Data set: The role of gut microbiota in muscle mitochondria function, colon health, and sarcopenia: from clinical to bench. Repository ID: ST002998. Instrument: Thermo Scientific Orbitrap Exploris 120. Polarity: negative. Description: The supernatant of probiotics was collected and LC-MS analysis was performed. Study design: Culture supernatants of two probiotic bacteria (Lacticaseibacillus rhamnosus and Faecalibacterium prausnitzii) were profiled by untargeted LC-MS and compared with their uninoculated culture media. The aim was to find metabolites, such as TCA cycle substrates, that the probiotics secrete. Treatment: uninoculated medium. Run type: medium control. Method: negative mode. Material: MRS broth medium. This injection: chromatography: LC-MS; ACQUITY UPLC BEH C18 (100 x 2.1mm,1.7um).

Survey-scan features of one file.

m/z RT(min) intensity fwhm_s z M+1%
360.1 2.55 1.1e6 4 - -
142.1 2.55 1.0e6 4 - -
352.1 2.55 9.4e5 4 1 27
369.1 2.55 7.7e5 7 - -
338.2 2.55 7.1e5 9 - -
216.0 2.55 6.5e5 7 - -
464.3 2.55 6.0e5 3 - -
229.1 2.55 5.9e5 7 - -
129.0 2.55 5.6e5 11 - -
538.3 2.55 5.5e5 10 - -
434.2 2.55 5.0e5 3 - -
330.2 2.55 4.4e5 6 - -
505.2 2.55 4.2e5 3 - -
458.3 2.55 3.9e5 6 - -
547.2 2.55 3.8e5 5 - -
605.3 2.55 3.8e5 3 - -
617.3 2.55 3.6e5 9 - -
635.3 2.55 3.5e5 6 1 35
448.2 2.55 3.2e5 5 - -
254.1 2.55 3.0e5 9 - -
492.2 2.55 2.9e5 4 - -
256.1 2.55 2.7e5 12 - -
362.2 2.55 1.8e5 3 - -
238.1 2.55 1.6e5 6 - -
560.3 2.55 1.3e5 6 - -
220.1 2.55 1.3e5 5 - -
139.1 2.55 1.2e5 5 - -
496.3 2.55 1.1e5 8 - -
264.0 2.55 9.2e4 5 - -
85.0 2.56 1.7e6 11 - -
579.4 2.56 1.3e6 4 1 34
309.1 2.56 6.5e5 9 - -
99.0 2.56 4.4e5 12 - -
169.1 2.56 4.3e5 5 - -
336.2 2.56 4.1e5 6 - -
86.0 2.56 3.5e5 11 - -
671.3 2.56 3.5e5 5 1 50
279.1 2.56 3.3e5 6 - -
265.1 2.56 3.0e5 3 - -
783.4 2.56 2.6e5 3 - -
333.1 2.56 2.0e5 5 - -
340.1 2.56 1.7e5 5 - -
449.2 2.56 1.6e5 5 - -
530.3 2.56 1.4e5 5 - -
484.3 2.56 1.3e5 5 - -
461.2 2.56 1.1e5 6 - -
267.1 2.56 9.2e4 6 - -
452.2 2.57 1.4e6 4 - -
625.3 2.57 2.3e5 6 - -
297.2 2.57 1.7e5 9 - -
328.2 2.57 9.8e4 7 - -
128.0 2.58 9.0e5 5 - -
135.0 2.58 3.4e5 2 - -
189.1 2.59 1.1e6 3 - -
442.3 2.59 5.1e5 5 - -
117.0 2.59 4.6e5 15 - -
288.2 2.61 1.4e6 4 - -
246.1 2.61 1.2e6 4 - -
269.1 2.61 1.1e6 15 - -
313.1 2.61 9.6e5 4 1 19
482.2 2.61 9.3e5 8 - -
275.1 2.61 9.0e5 3 - -
95.0 2.61 8.6e5 9 - -
455.2 2.61 8.5e5 3 1 27
424.1 2.61 6.1e5 6 - -
478.2 2.61 3.8e5 11 - -
274.1 2.61 3.6e5 4 - -
577.3 2.61 2.6e5 7 - -
507.3 2.61 2.4e5 9 - -
445.2 2.61 1.9e5 4 - -
437.2 2.62 1.4e6 3 - -
427.2 2.62 1.2e6 3 1 26
207.1 2.62 1.1e6 11 - -
192.1 2.62 9.4e5 3 - -
244.1 2.62 9.1e5 6 - -
334.1 2.62 7.4e5 6 - -
523.3 2.62 7.3e5 3 - -
235.1 2.62 6.9e5 13 - -
125.0 2.62 6.5e5 11 - -
375.2 2.62 6.0e5 8 - -
468.2 2.62 5.6e5 7 - -
270.1 2.62 5.4e5 4 - -
83.0 2.62 4.7e5 11 - -
230.1 2.62 4.3e5 9 - -
376.2 2.62 4.1e5 5 - -
320.1 2.62 3.9e5 9 - -
450.2 2.62 3.5e5 3 - -
197.1 2.62 3.4e5 9 - -
200.1 2.62 3.0e5 9 - -
557.3 2.62 3.0e5 6 - -
211.1 2.62 2.7e5 3 - -
327.1 2.62 2.6e5 5 - -
198.1 2.62 2.3e5 13 - -
290.1 2.63 7.3e5 5 - -
184.1 2.63 7.0e5 5 - -
470.2 2.63 4.9e5 3 - -
259.1 2.63 4.8e5 6 - -
155.1 2.63 4.3e5 6 - -
195.1 2.63 4.2e5 10 - -
439.2 2.63 3.2e5 7 - -
239.1 2.63 2.3e5 9 - -
543.3 2.63 1.8e5 7 - -
295.1 2.65 1.8e6 3 - -
486.2 2.65 1.7e6 3 - -
343.2 2.65 1.6e6 15 - -
462.2 2.65 1.3e6 7 - -
219.1 2.65 9.1e5 3 - -
429.2 2.65 9.1e5 3 - -
461.2 2.65 9.0e5 4 - -
146.0 2.65 8.4e5 7 - -
526.3 2.65 6.2e5 3 - -
508.2 2.65 6.0e5 4 - -
512.3 2.65 3.1e5 4 - -
285.1 2.66 1.9e5 6 - -
252.1 2.67 1.8e6 7 - -
158.1 2.67 1.4e6 4 - -
374.1 2.67 1.4e6 5 - -
241.1 2.67 1.4e6 3 - -
355.2 2.67 1.2e6 3 - -
337.1 2.67 8.1e5 4 - -
157.1 2.67 6.7e5 5 - -
240.1 2.67 5.8e5 5 - -
159.1 2.67 5.0e5 7 - -
454.3 2.67 3.5e5 7 - -
324.2 2.67 2.9e5 13 - -
339.2 2.68 1.6e6 3 1 31
263.1 2.68 1.5e6 3 - -
212.1 2.68 9.6e5 3 - -
373.2 2.68 8.6e5 4 - -
690.4 2.68 8.1e5 5 1 51
491.2 2.68 6.6e5 2 - -
276.1 2.68 4.2e5 3 - -
210.1 2.68 3.6e5 2 - -
440.2 2.68 3.6e5 5 - -
199.1 2.68 2.3e5 8 - -
415.2 2.68 2.3e5 13 - -
245.1 2.68 1.7e5 4 - -
153.0 2.69 1.6e6 3 - -
277.1 2.69 1.3e6 3 - -
258.1 2.69 1.3e6 10 - -
251.1 2.69 1.0e6 3 - -
255.2 2.69 6.8e5 23 - -
74.0 2.69 6.6e5 8 - -
438.2 2.69 4.6e5 7 - -
516.3 2.69 4.6e5 4 - -
417.2 2.69 3.9e5 9 - -
364.1 2.69 3.8e5 11 - -
409.2 2.69 3.3e5 6 - -
156.1 2.69 3.1e5 11 - -
196.1 2.69 1.4e5 3 - -
546.3 2.70 1.2e6 3 1 28
306.1 2.70 6.5e5 9 - -
250.1 2.70 6.1e5 3 - -
435.2 2.70 4.4e5 3 - -
560.3 2.70 4.3e5 5 - -
687.4 2.70 3.5e5 5 1 37
348.1 2.70 1.3e5 3 - -
278.1 2.72 1.1e6 4 - -
247.1 2.73 1.2e6 3 - -
338.1 2.75 5.8e5 3 - -
272.2 2.76 1.8e6 5 - -
268.2 2.76 7.1e5 3 - -
207.1 2.76 6.1e5 3 - -
181.1 2.76 5.8e5 3 - -
247.2 2.76 4.5e5 3 - -
260.1 2.76 4.1e5 4 - -
559.3 2.76 2.0e5 5 - -
91.0 2.76 1.6e5 11 - -
183.1 2.76 1.4e5 9 - -
437.2 2.77 1.5e6 3 - -
436.2 2.77 1.5e6 3 - -
282.1 2.77 1.3e6 3 - -
438.2 2.77 7.6e5 3 1 25
283.2 2.77 7.1e5 11 - -
423.2 2.77 5.7e5 3 - -
435.2 2.77 5.1e5 3 - -
82.0 2.77 3.9e5 5 - -
292.1 2.77 3.4e5 4 - -
261.1 2.77 3.1e5 5 - -
333.2 2.77 2.1e5 3 - -
454.2 2.77 1.8e5 7 - -
490.3 2.77 1.3e5 3 - -
447.2 2.77 1.2e5 4 - -
446.2 2.77 9.4e4 4 - -
298.1 2.78 1.8e6 3 - -
114.0 2.78 1.1e6 5 - -
359.2 2.78 1.0e6 3 - -
471.2 2.78 9.5e5 3 1 26
492.3 2.78 9.2e5 3 1 24
444.2 2.78 7.5e5 5 - -
395.2 2.78 5.8e5 3 - -
324.1 2.78 4.8e5 5 - -
253.1 2.78 4.7e5 4 - -
326.1 2.78 3.3e5 5 - -
428.2 2.78 2.8e5 3 - -
294.1 2.78 2.8e5 3 - -
481.2 2.78 2.8e5 4 - -
295.1 2.78 2.5e5 3 - -
432.2 2.78 2.3e5 2 - -
232.1 2.78 2.3e5 4 - -
245.1 2.78 2.0e5 5 - -
569.3 2.78 1.7e5 4 - -
434.2 2.78 1.7e5 2 - -
297.2 2.78 1.6e5 5 - -
175.1 2.78 1.4e5 10 - -
477.2 2.78 9.8e4 3 - -
565.3 2.78 8.4e4 3 - -
172.1 2.79 9.6e5 4 - -
457.2 2.79 8.0e5 3 - -
322.1 2.79 5.0e5 4 - -
167.1 2.79 3.7e5 4 - -
346.2 2.79 3.6e5 4 - -
424.2 2.79 3.3e5 3 - -
465.2 2.79 3.1e5 3 - -
485.2 2.79 3.0e5 8 - -
304.0 2.79 2.7e5 3 - -
351.1 2.79 2.2e5 4 - -
70.0 2.79 1.9e5 4 - -
506.3 2.79 1.6e5 3 - -
186.1 2.79 9.7e4 9 - -
96.0 2.79 7.4e4 11 - -
381.1 2.80 1.2e6 8 - -
241.1 2.80 1.2e6 5 - -
262.1 2.80 9.0e5 3 - -
441.1 2.80 6.7e5 5 - -
462.2 2.80 6.1e5 5 - -
455.2 2.80 5.8e5 3 - -
231.1 2.80 5.4e5 7 - -
468.3 2.80 4.1e5 3 - -
357.2 2.80 3.8e5 5 1 19
366.2 2.80 3.3e5 5 - -
499.3 2.80 3.2e5 4 - -
380.1 2.80 3.1e5 9 - -
314.2 2.80 3.1e5 3 - -
224.1 2.80 2.9e5 3 - -
421.1 2.80 2.5e5 4 - -
317.1 2.80 2.3e5 3 - -
293.1 2.80 2.1e5 5 - -
545.3 2.80 2.0e5 3 - -
100.0 2.80 1.6e5 9 - -
331.1 2.80 1.6e5 5 - -
309.2 2.80 1.4e5 10 - -
151.1 2.80 1.0e5 3 - -
154.1 2.80 6.5e4 6 - -
266.1 2.80 6.3e4 5 - -
623.3 2.82 1.2e6 3 1 31
281.1 2.82 1.0e6 3 - -
418.1 2.82 5.9e5 4 1 17
512.3 2.82 2.8e5 6 - -
334.1 2.82 2.1e5 6 - -
190.1 2.82 1.3e5 6 - -
362.2 2.82 1.1e5 5 - -
137.0 2.82 5.2e4 5 - -
413.2 2.83 9.5e5 5 - -
301.1 2.83 2.2e5 5 - -
596.3 2.83 8.4e4 4 - -
284.3 2.83 7.9e4 3 - -
110.0 2.83 7.8e4 11 - -
501.1 2.83 4.7e4 3 - -
264.1 2.84 8.3e5 3 1 12
111.0 2.84 6.1e5 5 - -
515.3 2.84 4.7e5 3 - -
570.2 2.84 1.8e5 3 - -
387.2 2.84 1.7e5 5 - -
956.4 2.84 9.4e4 3 - -
732.4 2.84 8.5e4 3 - -
237.1 2.85 9.6e5 3 - -
251.1 2.85 9.6e5 3 - -
74.0 2.85 5.8e5 9 - -
634.2 2.85 2.5e5 3 - -
611.0 2.85 2.1e5 3 - -
134.0 2.85 1.1e5 5 - -
148.0 2.86 1.7e6 4 - -
524.3 2.86 5.5e5 3 - -
291.0 2.86 1.6e5 3 - -
616.3 2.86 1.1e5 5 - -
593.2 2.87 5.4e5 3 1 26
192.1 2.87 1.3e5 5 - -
629.1 2.87 1.3e5 3 - -
386.1 2.87 8.6e4 4 - -
566.3 2.87 5.5e4 4 - -
142.1 2.88 1.3e6 9 - -
323.1 2.88 7.5e5 3 - -
287.1 2.88 4.9e5 4 - -
432.2 2.88 1.9e5 3 - -
269.2 2.88 1.3e5 3 - -
347.1 2.89 1.4e6 4 - -
322.1 2.89 6.4e5 4 - -
297.2 2.89 1.5e5 5 - -
211.1 2.90 1.2e6 6 - -
242.1 2.90 8.8e5 11 - -
461.2 2.90 8.8e5 3 - -
423.2 2.90 7.6e5 3 - -
163.0 2.90 6.4e5 6 - -
511.2 2.90 6.4e5 3 - -
153.1 2.90 2.2e5 3 - -
302.1 2.92 1.6e6 3 - -
316.1 2.92 1.4e6 5 - -
129.1 2.92 1.4e6 3 - -
141.0 2.92 1.2e6 14 - -
457.2 2.92 8.8e5 5 - -
218.1 2.92 7.7e5 7 - -
403.2 2.92 7.7e5 3 - -
447.2 2.92 7.6e5 2 - -
324.1 2.92 6.8e5 7 - -
498.2 2.92 6.8e5 3 - -
243.1 2.92 6.7e5 9 - -
525.2 2.92 6.4e5 4 1 53
565.3 2.92 6.3e5 2 - -
473.2 2.92 6.1e5 5 1 29
414.2 2.92 5.8e5 5 - -
233.1 2.92 4.5e5 9 - -
295.1 2.92 3.4e5 4 - -
238.1 2.92 2.2e5 6 - -
373.2 2.93 1.7e6 3 - -
478.2 2.93 1.6e6 5 1 22
527.2 2.93 1.3e6 4 1 46
413.2 2.93 1.1e6 3 - -
546.2 2.93 1.1e6 5 - -
440.2 2.93 1.0e6 3 - -
286.1 2.93 8.4e5 6 - -
563.3 2.93 7.2e5 4 - -
348.2 2.93 7.1e5 4 - -
281.1 2.93 6.0e5 8 - -
357.2 2.93 5.5e5 5 - -
419.2 2.93 4.6e5 8 - -
333.1 2.93 4.3e5 7 - -
155.0 2.93 2.8e5 3 - -
586.3 2.93 2.5e5 5 - -
278.1 2.94 1.7e6 3 - -
581.3 2.94 1.3e6 4 1 24
466.2 2.94 1.1e6 5 1 27
273.1 2.94 1.1e6 3 - -
651.3 2.94 9.9e5 4 - -
492.3 2.94 8.5e5 6 - -
325.2 2.94 8.4e5 3 - -
321.1 2.94 6.6e5 2 - -
599.3 2.94 6.5e5 3 - -
458.3 2.94 6.2e5 3 - -
335.1 2.94 3.6e5 3 - -
459.2 2.94 3.3e5 4 - -
256.1 2.94 3.0e5 5 - -
539.3 2.94 2.8e5 3 - -
589.3 2.94 2.4e5 7 - -
261.1 2.95 1.7e6 3 - -
444.2 2.95 1.1e6 7 1 27
185.1 2.95 1.1e6 4 - -
198.1 2.95 9.6e5 3 - -
184.1 2.95 8.6e5 5 - -
196.1 2.95 3.4e5 5 - -
299.1 2.95 3.2e5 6 - -
340.1 2.96 1.4e6 3 - -
300.2 2.96 6.3e5 5 - -
555.3 2.96 5.5e5 4 - -
271.1 2.96 4.8e5 8 - -
195.1 2.96 4.6e5 8 - -
80.0 2.97 1.7e6 3 - -
338.2 2.97 1.4e6 3 - -
283.3 2.97 5.3e5 20 - -
262.1 2.98 1.3e6 5 - -
690.3 2.98 1.2e6 5 - -
415.2 2.98 8.9e5 7 - -
497.3 2.98 3.3e5 6 - -
447.2 2.99 7.5e5 3 - -
281.2 2.99 3.3e5 23 - -
257.1 3.00 1.7e6 4 - -
247.1 3.00 1.5e6 3 1 27
270.1 3.00 8.0e5 7 - -
454.2 3.00 3.9e5 9 - -
450.2 3.00 2.5e5 5 - -
732.4 3.00 2.2e5 3 - -
196.1 3.02 1.4e6 4 - -
533.2 3.02 7.4e5 2 - -
849.5 3.02 5.7e5 7 1 38
625.4 3.02 5.6e5 5 - -
98.0 3.02 5.6e5 7 - -
292.1 3.03 1.6e6 6 - -
278.1 3.03 1.5e6 5 - -
531.3 3.03 1.5e6 3 - -
672.3 3.03 1.1e6 3 1 33
464.2 3.03 1.1e6 3 - -
279.1 3.03 1.0e6 4 - -
519.3 3.03 7.3e5 9 - -
514.2 3.03 6.2e5 3 - -
412.2 3.03 4.5e5 5 - -
491.2 3.03 4.4e5 5 - -
709.4 3.03 3.5e5 4 - -
120.0 3.05 1.3e6 3 - -
97.0 3.05 8.4e5 12 - -
91.0 3.05 7.6e5 5 - -
282.1 3.06 1.2e6 3 - -
438.2 3.06 7.5e5 5 - -
185.1 3.07 1.8e6 2 - -
206.1 3.07 1.5e6 4 - -
337.1 3.07 1.4e6 3 1 12
221.1 3.07 1.2e6 9 - -
238.1 3.07 7.1e5 3 - -
218.0 3.07 5.0e5 2 - -
252.1 3.08 1.2e6 4 - -
435.0 3.08 9.6e5 3 - -
